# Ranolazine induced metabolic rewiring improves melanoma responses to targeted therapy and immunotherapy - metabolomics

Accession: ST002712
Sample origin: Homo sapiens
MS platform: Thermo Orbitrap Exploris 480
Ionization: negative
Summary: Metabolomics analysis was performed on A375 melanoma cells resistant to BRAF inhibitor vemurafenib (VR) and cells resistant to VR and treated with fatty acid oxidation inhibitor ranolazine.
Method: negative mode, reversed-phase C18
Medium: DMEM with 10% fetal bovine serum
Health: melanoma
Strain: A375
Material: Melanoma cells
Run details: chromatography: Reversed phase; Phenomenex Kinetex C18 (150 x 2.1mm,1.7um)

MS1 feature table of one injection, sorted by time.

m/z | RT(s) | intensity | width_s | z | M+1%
115.076 | 42 | 1.6e5 | 34 | - | -
374.006 | 42 | 1.3e5 | 1 | - | -
76.256 | 42 | 1.2e5 | 5 | - | -
96.757 | 42 | 1.1e5 | 4 | - | -
754.948 | 42 | 9.2e4 | 3 | - | -
748.990 | 42 | 2.1e5 | 3 | - | -
946.949 | 42 | 2.0e5 | 2 | - | -
727.019 | 42 | 1.2e5 | 5 | - | -
100.934 | 43 | 5.1e5 | 3 | - | -
130.944 | 43 | 4.1e5 | 3 | - | -
127.997 | 43 | 3.8e5 | 9 | - | -
115.040 | 43 | 3.2e5 | 7 | - | -
831.036 | 43 | 1.8e5 | 2 | - | -
889.994 | 43 | 1.8e5 | 4 | - | -
933.012 | 43 | 1.4e5 | 2 | - | -
922.986 | 43 | 1.4e5 | 4 | - | -
554.989 | 43 | 1.3e5 | 2 | - | -
842.977 | 43 | 1.3e5 | 4 | - | -
719.970 | 43 | 1.2e5 | 4 | - | -
462.938 | 43 | 1.0e5 | 3 | - | -
864.945 | 43 | 2.3e5 | 3 | - | -
210.008 | 43 | 2.1e5 | 7 | - | -
225.024 | 43 | 2.1e5 | 4 | - | -
960.963 | 43 | 1.8e5 | 4 | - | -
568.965 | 43 | 1.6e5 | 4 | - | -
703.028 | 43 | 1.5e5 | 6 | - | -
754.005 | 43 | 1.3e5 | 2 | - | -
929.992 | 43 | 1.3e5 | 3 | - | -
481.983 | 43 | 1.3e5 | 5 | - | -
164.072 | 43 | 3.7e5 | 3 | - | -
732.016 | 43 | 2.5e5 | 3 | - | -
782.942 | 43 | 2.4e5 | 5 | - | -
843.015 | 43 | 2.1e5 | 3 | - | -
795.007 | 43 | 2.1e5 | 2 | - | -
685.976 | 43 | 1.8e5 | 4 | - | -
130.051 | 43 | 1.5e5 | 8 | - | -
651.009 | 43 | 1.5e5 | 2 | - | -
414.007 | 43 | 1.2e5 | 1 | - | -
717.017 | 43 | 1.1e5 | 5 | - | -
970.993 | 43 | 4.0e5 | 5 | - | -
